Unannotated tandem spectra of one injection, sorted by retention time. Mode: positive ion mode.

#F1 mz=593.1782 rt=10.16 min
426.192	999
427.194	259
428.191	117
356.112	112
314.068	101
429.192	61
370.128	54
591.417	41
371.130	33
357.119	29

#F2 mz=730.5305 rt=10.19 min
730.523	999
589.518	255
239.091	211
728.504	150
590.521	112
237.075	94
618.394	91
257.101	67
281.103	63
193.086	62

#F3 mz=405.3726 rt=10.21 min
405.375	999
181.122	240
209.151	182
387.361	156
279.227	135
223.165	111
335.293	80
267.216	66
191.151	62
195.138	60

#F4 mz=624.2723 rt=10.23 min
624.274	999
568.209	622
361.140	359
512.141	200
569.216	185
570.208	122
362.147	107
417.210	103
305.073	93
257.229	77

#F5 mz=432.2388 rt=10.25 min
432.239	999
167.993	284
169.994	72
263.199	50
414.211	48
393.300	46
286.168	43
236.208	42
168.994	41
415.226	39

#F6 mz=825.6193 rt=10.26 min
334.165	999
352.176	539
335.168	272
332.151	232
283.118	187
350.155	160
306.171	160
480.332	121
464.304	117
260.163	99

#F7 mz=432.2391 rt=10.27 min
432.238	999
167.995	400
306.097	83
168.991	64
399.252	53
285.174	46
225.046	46
331.288	45
356.263	43
291.113	39

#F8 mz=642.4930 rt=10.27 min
211.060	999
229.070	816
268.186	489
193.048	461
314.194	426
426.320	393
230.070	320
296.187	265
202.069	246
212.060	198

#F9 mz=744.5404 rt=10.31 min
744.537	999
742.521	204
603.535	84
632.413	77
630.398	48
688.516	46
684.514	44
265.253	43
631.397	34
234.146	33

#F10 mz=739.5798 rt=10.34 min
308.149	999
309.151	216
306.133	164
280.158	124
288.122	118
290.141	112
262.143	89
244.134	88
269.101	68
682.497	65

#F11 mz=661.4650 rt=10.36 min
661.467	999
495.260	216
477.314	186
549.339	173
290.135	161
308.148	159
489.319	105
659.519	94
420.318	90
241.197	85

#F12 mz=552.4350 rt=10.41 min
552.434	999
550.626	106
251.091	38
305.107	38
296.262	37
388.111	36
389.188	34
223.065	34
530.332	32
297.180	31

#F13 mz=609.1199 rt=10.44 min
442.133	999
443.136	178
444.132	149
277.108	114
414.136	72
292.127	57
415.148	56
275.148	42
386.069	36
278.115	33

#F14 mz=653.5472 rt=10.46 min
264.123	999
262.107	512
544.360	314
280.118	189
282.130	172
236.126	154
220.097	139
192.137	136
351.304	118
225.078	112

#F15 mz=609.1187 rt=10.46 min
442.132	999
443.139	391
444.130	136
229.160	136
505.331	115
277.104	88
355.074	83
438.789	79
606.519	78
386.068	76

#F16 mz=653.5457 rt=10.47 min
264.124	999
262.107	516
544.360	214
220.097	175
192.138	174
280.117	132
282.133	116
263.111	108
351.300	102
265.126	102

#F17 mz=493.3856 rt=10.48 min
381.261	999
493.385	845
269.136	241
382.264	236
383.268	42
270.139	41
223.133	26
490.304	20
420.302	19
323.163	17

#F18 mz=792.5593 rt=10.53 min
792.558	999
536.318	104
538.332	79
204.088	44
539.336	30
627.445	23
537.320	23
790.575	21
217.105	18
351.857	14

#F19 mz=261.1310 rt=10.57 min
261.131	999
245.093	167
199.082	155
246.910	130
230.125	55

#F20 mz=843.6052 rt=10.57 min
843.609	999
783.587	180
784.591	164
311.109	74
731.482	52
547.403	49
762.610	49
761.610	47
567.432	41
841.674	35

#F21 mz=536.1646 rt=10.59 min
299.062	999
281.050	280
238.252	273
300.063	263
344.978	260
225.044	239
282.280	213
359.027	207
417.032	106
282.054	89

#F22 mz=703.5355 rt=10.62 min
177.090	999
265.177	759
337.234	630
594.401	258
564.502	243
283.288	188
372.251	168
425.316	165
193.125	156
563.506	153

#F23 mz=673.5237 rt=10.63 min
177.088	999
337.233	927
671.530	662
193.118	616
373.280	373
265.178	334
497.382	242
425.321	198
338.236	195
498.386	108

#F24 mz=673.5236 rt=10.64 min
177.088	999
265.176	495
337.234	463
671.528	381
193.118	295
497.381	229
377.321	176
373.283	165
670.501	121
425.325	109

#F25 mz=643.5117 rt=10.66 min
337.235	999
177.088	936
193.119	787
497.379	599
498.381	280
338.242	201
353.266	134
178.091	121
209.153	85
194.122	71

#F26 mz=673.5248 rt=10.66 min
337.233	999
177.088	953
193.118	627
265.178	533
373.283	493
671.530	430
359.300	295
497.382	292
425.332	268
656.529	262

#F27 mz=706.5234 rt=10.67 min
706.521	999
594.400	478
703.558	191
704.570	163
671.502	126
377.310	122
474.326	92
395.330	90
703.508	87
563.498	87

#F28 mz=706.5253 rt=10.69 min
706.524	999
594.398	381
703.568	190
704.567	119
671.500	110
604.449	92
563.501	81
703.418	77
362.190	77
538.334	61

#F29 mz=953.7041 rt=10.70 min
406.186	999
407.192	414
462.242	213
405.180	196
404.172	188
308.291	135
424.194	128
480.267	103
463.251	95
898.648	92

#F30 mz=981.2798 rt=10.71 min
281.048	999
355.069	996
239.092	756
299.061	722
359.024	716
221.086	591
429.086	559
341.015	503
356.070	483
431.094	447

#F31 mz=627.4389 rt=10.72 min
627.444	999
355.069	305
530.384	290
173.138	170
525.853	160
356.079	157
215.154	141
452.248	141
496.824	138
209.014	135

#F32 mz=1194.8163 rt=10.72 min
785.346	999
841.412	954
729.294	876
842.424	796
619.289	744
730.293	687
897.483	665
731.418	535
676.352	523
675.347	510

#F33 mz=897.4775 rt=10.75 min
563.226	999
619.291	591
675.352	571
564.228	333
620.297	215
676.356	158
621.294	151
415.173	140
565.237	109
513.255	85

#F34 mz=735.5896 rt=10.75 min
391.259	999
521.393	197
409.270	195
651.531	161
735.594	147
392.260	126
522.398	93
652.533	83
251.135	79
539.401	77

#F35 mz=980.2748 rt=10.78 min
359.026	999
355.069	976
239.094	817
429.085	748
356.070	652
299.058	611
221.083	436
357.061	383
415.032	378
417.036	362

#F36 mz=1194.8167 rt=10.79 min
841.409	999
785.360	997
729.300	833
897.481	711
731.415	703
675.354	535
619.295	527
842.428	503
898.483	480
732.416	415

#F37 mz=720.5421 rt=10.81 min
720.545	999
608.416	501
577.516	237
578.521	198
609.422	197
496.293	179
452.304	177
548.389	138
564.417	112
678.529	84

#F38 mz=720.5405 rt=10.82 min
720.540	999
608.413	513
609.419	239
496.293	163
548.391	140
436.261	86
577.518	85
392.287	60
278.137	50
497.296	49

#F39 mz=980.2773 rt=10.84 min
355.068	999
429.087	909
299.062	578
415.039	447
359.028	438
239.097	428
225.042	426
430.087	384
503.110	278
504.109	254

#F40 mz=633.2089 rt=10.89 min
466.223	999
354.101	635
410.162	370
396.145	329
340.083	307
467.234	210
633.210	202
187.112	165
259.152	150
299.235	134

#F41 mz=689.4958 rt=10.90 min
689.497	999
577.371	217
465.244	87
241.066	72
578.378	54
213.077	50
687.545	44
579.390	38
532.705	32
354.129	30

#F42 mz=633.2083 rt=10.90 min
466.222	999
354.097	432
396.145	402
410.158	360
467.225	269
633.210	212
340.080	165
411.163	115
243.174	114
203.090	110

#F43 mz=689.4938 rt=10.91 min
689.497	999
577.371	342
578.367	65
465.251	55
196.066	29
240.063	25
221.042	23
575.497	22
353.195	21
627.484	20

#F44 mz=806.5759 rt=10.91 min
806.576	999
550.336	238
186.078	107
204.088	95
551.341	80
538.338	61
804.639	51
186.051	41
232.220	39
803.639	31

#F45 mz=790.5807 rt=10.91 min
790.576	999
787.590	284
786.591	278
788.584	83
376.177	70
506.312	58
679.462	55
219.173	49
618.436	46
678.472	41

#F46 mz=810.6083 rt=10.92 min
204.086	999
807.578	953
186.074	292
806.573	247
808.591	205
808.658	145
806.635	128
229.206	126
539.334	117
197.086	114

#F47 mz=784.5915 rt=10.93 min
336.143	999
290.133	767
318.132	639
204.087	458
247.146	429
279.089	420
675.467	409
246.149	397
674.453	353
244.131	321

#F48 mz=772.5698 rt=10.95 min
772.572	999
335.219	384
391.284	342
392.285	82
278.139	81
336.222	60
424.269	57
207.135	56
576.446	53
350.189	49

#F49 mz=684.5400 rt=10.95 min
241.070	999
239.053	632
352.287	328
221.044	297
369.308	295
195.065	290
223.060	241
682.585	210
197.082	146
333.290	145

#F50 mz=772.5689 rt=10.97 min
772.568	999
335.218	485
391.282	131
294.133	96
267.161	59
660.459	58
392.277	56
255.153	54
279.142	52
312.141	52

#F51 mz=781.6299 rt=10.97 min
336.143	999
290.139	495
246.147	452
244.133	308
337.148	182
318.131	168
319.136	144
316.120	136
308.150	127
274.143	113

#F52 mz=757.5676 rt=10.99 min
757.570	999
645.448	72
516.376	36
646.447	35
691.508	29
184.071	20
533.316	18
692.516	17
432.239	16
647.449	16

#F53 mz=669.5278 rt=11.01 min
221.044	999
239.054	386
235.172	324
195.062	214
242.078	214
667.569	205
197.087	199
667.493	180
628.516	172
223.063	171

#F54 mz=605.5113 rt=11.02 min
605.509	999
336.327	571
339.333	552
322.313	487
353.353	396
321.238	384
354.354	210
355.357	175
603.609	146
323.239	127

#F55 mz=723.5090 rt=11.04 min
723.505	999
583.357	302
705.505	139
562.405	75
625.520	70
720.739	69
219.209	65
720.491	61
584.373	60
643.920	59

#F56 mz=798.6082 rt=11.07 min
204.086	999
186.076	418
795.583	163
529.360	98
205.092	95
187.077	85
796.608	82
794.582	82
177.102	71
417.231	67

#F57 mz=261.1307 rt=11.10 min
261.129	999
218.130	133
221.091	125
232.118	108
220.885	66
174.862	53

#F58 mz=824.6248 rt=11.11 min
821.591	999
820.590	910
822.597	630
204.087	544
410.152	274
261.075	208
821.994	185
411.351	169
408.221	156
564.367	148

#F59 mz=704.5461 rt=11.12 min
322.165	999
286.143	888
304.151	765
434.290	556
704.540	470
350.159	457
462.281	288
245.119	283
323.168	197
435.296	191

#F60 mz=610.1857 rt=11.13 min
299.060	999
355.068	979
239.096	658
285.009	567
356.068	522
418.994	408
300.060	391
400.986	328
357.066	292
281.051	247

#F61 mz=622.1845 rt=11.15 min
619.487	999
355.072	937
285.009	490
299.061	452
619.373	407
266.998	298
303.229	271
239.095	259
620.374	242
620.490	235

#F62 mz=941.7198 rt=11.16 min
941.715	999
878.725	259
877.719	220
939.664	180
377.197	95
880.743	94
885.784	93
937.632	91
522.255	74
280.271	74

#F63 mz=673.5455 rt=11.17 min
673.555	999
671.415	961
559.473	370
241.198	252
391.288	218
322.260	210
670.423	195
616.505	183
373.275	177
656.555	177

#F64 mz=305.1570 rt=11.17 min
305.159	999
203.085	152
210.883	143
232.857	112
213.103	57
238.878	53

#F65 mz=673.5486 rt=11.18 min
673.555	999
559.474	387
391.289	328
602.486	179
560.383	163
642.929	137
413.335	135
616.507	134
573.110	127
393.217	121

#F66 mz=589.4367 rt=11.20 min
589.433	999
353.354	799
449.285	665
327.334	537
309.122	527
336.327	513
310.311	484
451.276	315
238.070	238
587.553	234

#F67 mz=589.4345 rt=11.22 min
449.280	999
589.437	647
310.306	370
327.333	298
353.353	285
450.277	272
336.328	243
587.547	135
309.122	131
391.293	74

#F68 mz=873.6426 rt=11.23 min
873.649	999
871.734	208
816.610	150
870.701	138
542.331	124
854.649	119
869.790	109
216.135	105
587.404	104
287.130	101

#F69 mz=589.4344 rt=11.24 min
589.440	999
449.277	886
328.340	359
353.348	298
336.336	246
309.127	243
587.543	236
310.306	235
327.339	187
450.284	132

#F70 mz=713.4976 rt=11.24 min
655.540	999
656.534	250
373.278	122
657.542	110
601.482	77
523.476	61
197.017	53
483.369	53
221.152	50
405.305	48

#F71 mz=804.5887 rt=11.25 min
804.596	999
692.464	105
648.503	59
311.260	54
266.141	49
746.526	46
361.124	45
198.970	44
800.630	43
737.521	41

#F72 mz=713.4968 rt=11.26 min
655.542	999
656.534	330
413.280	274
711.655	246
350.218	215
520.392	213
317.190	211
657.560	196
657.441	193
655.600	182

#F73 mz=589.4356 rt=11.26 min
589.436	999
449.279	640
587.545	498
450.279	378
309.124	212
309.172	140
587.404	134
336.316	133
449.527	129
500.437	127

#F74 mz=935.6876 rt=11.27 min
877.725	999
878.724	533
879.723	323
935.689	253
183.107	216
762.531	210
809.649	204
932.675	181
333.099	146
770.465	146

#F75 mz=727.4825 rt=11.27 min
727.482	999
725.540	183
535.366	108
458.223	93
347.189	92
642.346	91
310.205	82
669.939	81
247.130	77
236.094	77

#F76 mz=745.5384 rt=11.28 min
745.541	999
742.499	317
629.445	261
743.519	190
685.438	125
631.528	113
195.007	97
425.281	91
347.027	85
504.297	83

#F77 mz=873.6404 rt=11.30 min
873.637	999
295.078	140
303.267	128
599.501	106
217.107	100
234.078	96
373.182	93
870.730	90
190.901	88
813.561	86

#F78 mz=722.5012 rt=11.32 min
551.327	999
685.436	907
607.391	731
495.265	628
552.333	449
608.396	417
496.267	217
663.454	186
664.453	135
235.097	56

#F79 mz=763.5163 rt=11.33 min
664.326	999
696.309	221
607.388	198
663.445	165
552.324	163
551.341	145
496.259	144
608.379	141
608.267	133
761.545	124

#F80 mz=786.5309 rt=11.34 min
551.328	999
607.390	991
663.450	472
495.262	448
552.331	358
608.398	282
664.456	172
553.337	151
496.275	132
609.396	116

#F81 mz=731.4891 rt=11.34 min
687.441	999
686.433	624
688.450	240
647.418	236
720.384	204
551.329	170
722.383	152
607.391	150
662.433	125
496.267	87

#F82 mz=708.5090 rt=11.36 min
551.328	999
607.389	900
495.266	636
608.391	408
552.334	381
663.455	339
496.264	216
609.399	133
687.440	120
664.462	113

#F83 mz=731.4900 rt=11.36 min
687.443	999
686.437	787
688.444	243
551.325	155
607.388	151
647.417	129
720.396	112
663.459	110
689.449	108
552.349	86

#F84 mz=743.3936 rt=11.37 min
685.437	999
686.439	481
741.512	117
607.393	84
687.444	79
608.398	52
740.104	39
664.467	33
603.567	31
615.388	28

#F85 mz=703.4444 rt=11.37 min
685.437	999
686.445	341
551.329	97
391.296	96
590.508	80
350.162	67
607.382	65
279.188	55
701.530	54
341.040	54

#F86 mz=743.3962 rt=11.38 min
685.434	999
741.497	501
686.439	465
687.438	113
603.526	80
495.254	79
572.481	71
449.307	70
630.476	69
242.222	67

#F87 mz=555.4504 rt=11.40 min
555.452	999
283.287	271
416.309	235
356.085	219
401.265	210
415.437	210
553.560	208
553.424	205
352.102	194
261.125	180

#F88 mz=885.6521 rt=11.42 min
885.654	999
226.082	45
307.081	41
576.411	38
351.004	37
882.560	37
739.463	33
575.401	33
736.360	32
594.398	31

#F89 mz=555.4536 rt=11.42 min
555.453	999
228.261	410
389.324	363
220.114	306
261.126	283
470.355	280
401.285	273
402.283	260
553.281	246
310.190	233

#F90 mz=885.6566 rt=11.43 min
885.651	999
377.193	94
883.691	72
867.544	60
882.683	60
882.790	59
349.256	57
175.143	55
228.122	55
353.179	55

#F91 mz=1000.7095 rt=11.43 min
1000.701	999
998.707	349
997.723	169
355.145	136
941.674	130
831.684	114
595.937	113
319.120	102
995.707	98
429.083	96

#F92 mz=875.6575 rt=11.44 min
875.660	999
873.642	255
299.057	57
313.094	55
872.731	48
217.107	46
763.542	40
761.509	35
764.545	35
355.076	30

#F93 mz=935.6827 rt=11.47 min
877.735	999
878.716	533
933.690	337
879.733	230
875.658	196
876.911	138
549.475	124
932.667	120
933.890	117
696.012	115

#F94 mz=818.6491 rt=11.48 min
818.650	999
706.517	186
663.538	86
660.512	69
576.390	66
550.415	64
707.522	56
365.220	55
392.278	52
436.263	52

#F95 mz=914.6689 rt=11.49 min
914.670	999
912.648	79
311.108	62
479.297	61
333.204	60
421.028	50
222.978	48
293.102	45
420.185	44
255.181	43

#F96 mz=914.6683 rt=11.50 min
914.665	999
912.662	154
687.458	50
299.063	47
603.567	45
857.612	44
789.503	43
800.555	42
520.203	42
273.082	39

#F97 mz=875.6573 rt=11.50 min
875.659	999
873.639	353
249.078	94
763.523	80
873.739	76
753.766	65
217.118	62
320.180	61
591.362	59
225.045	54

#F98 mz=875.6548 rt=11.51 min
875.660	999
873.643	233
872.566	73
873.086	64
872.611	61
217.100	59
355.079	51
303.225	50
714.495	50
762.494	45

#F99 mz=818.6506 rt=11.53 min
818.647	999
706.524	219
707.523	96
662.536	78
550.416	74
594.404	41
504.406	37
548.391	35
663.530	34
816.716	33

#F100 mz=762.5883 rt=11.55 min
762.584	999
606.472	288
607.484	129
650.465	109
520.314	101
725.542	90
538.331	80
651.465	80
494.356	75
706.511	74

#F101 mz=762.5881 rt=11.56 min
762.586	999
607.477	255
650.460	231
606.472	226
494.344	203
651.466	142
336.246	106
725.523	87
495.349	84
705.519	82

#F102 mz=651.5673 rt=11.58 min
369.310	999
351.299	585
352.290	416
237.222	391
370.315	190
397.339	170
333.290	167
398.345	138
649.438	125
305.298	123

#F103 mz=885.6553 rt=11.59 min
885.655	999
883.755	78
377.200	70
309.275	61
820.602	51
427.215	45
307.265	44
298.111	43
589.449	41
715.698	41

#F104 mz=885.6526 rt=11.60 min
885.654	999
283.258	81
696.516	59
607.418	57
519.358	57
882.654	57
881.713	47
883.670	44
573.513	43
661.396	41

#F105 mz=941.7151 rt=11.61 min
941.716	999
877.744	108
938.695	94
878.733	89
296.308	77
886.712	70
399.241	67
438.989	63
938.815	62
282.268	60

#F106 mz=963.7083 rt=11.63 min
963.714	999
309.276	430
903.742	281
310.280	167
960.704	157
307.263	121
311.308	101
959.764	85
353.302	72
897.735	72

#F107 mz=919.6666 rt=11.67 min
919.671	999
917.626	158
309.275	122
307.261	107
859.627	104
915.665	102
310.279	86
308.274	67
309.103	65
504.264	57

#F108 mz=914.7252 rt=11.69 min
309.278	999
307.264	933
310.282	361
308.264	201
912.646	188
311.103	130
309.093	106
293.172	87
311.134	84
391.289	77

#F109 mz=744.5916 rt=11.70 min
235.138	999
741.510	942
688.141	645
744.585	631
189.173	612
197.078	526
289.123	511
181.085	478
352.172	473
742.513	473

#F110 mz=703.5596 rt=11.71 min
703.564	999
589.479	425
537.459	300
590.492	266
359.035	243
395.325	224
522.389	209
314.983	207
670.459	203
701.498	196

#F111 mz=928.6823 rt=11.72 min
928.685	999
926.669	157
925.770	91
380.174	59
926.772	54
356.067	52
313.081	48
368.224	45
573.235	44
438.291	40

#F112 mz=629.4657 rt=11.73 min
629.463	999
489.304	170
490.314	110
627.584	109
433.245	100
545.290	94
627.442	87
587.266	85
549.349	80
627.944	80

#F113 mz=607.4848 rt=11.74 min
215.044	999
271.108	622
605.433	375
272.108	205
355.072	137
217.080	131
290.038	129
301.074	120
605.511	112
593.519	106

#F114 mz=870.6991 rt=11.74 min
309.279	999
307.262	651
310.280	223
308.264	178
575.504	64
750.547	63
741.488	52
335.298	49
289.256	49
761.585	49

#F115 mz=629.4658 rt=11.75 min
629.467	999
489.313	696
293.092	201
627.662	146
349.152	133
187.146	129
626.633	117
627.426	117
419.226	115
517.347	114

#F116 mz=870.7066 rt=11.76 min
309.277	999
307.264	848
310.286	299
308.263	189
828.193	93
870.698	85
575.501	80
233.229	70
311.297	70
335.293	69

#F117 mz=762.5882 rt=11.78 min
762.590	999
650.459	224
538.336	99
651.466	68
418.259	57
520.327	51
606.480	47
382.222	37
725.533	37
475.329	36

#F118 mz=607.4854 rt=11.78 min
215.047	999
271.106	394
605.423	215
327.336	172
350.355	164
604.451	157
310.299	153
326.299	144
328.341	142
407.202	138

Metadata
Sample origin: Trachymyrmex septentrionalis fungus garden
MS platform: maXis
Extract: dichloromethane/methanol
Material: fungus garden
Method: C18 reversed phase, ESI, maXis Q-TOF
Data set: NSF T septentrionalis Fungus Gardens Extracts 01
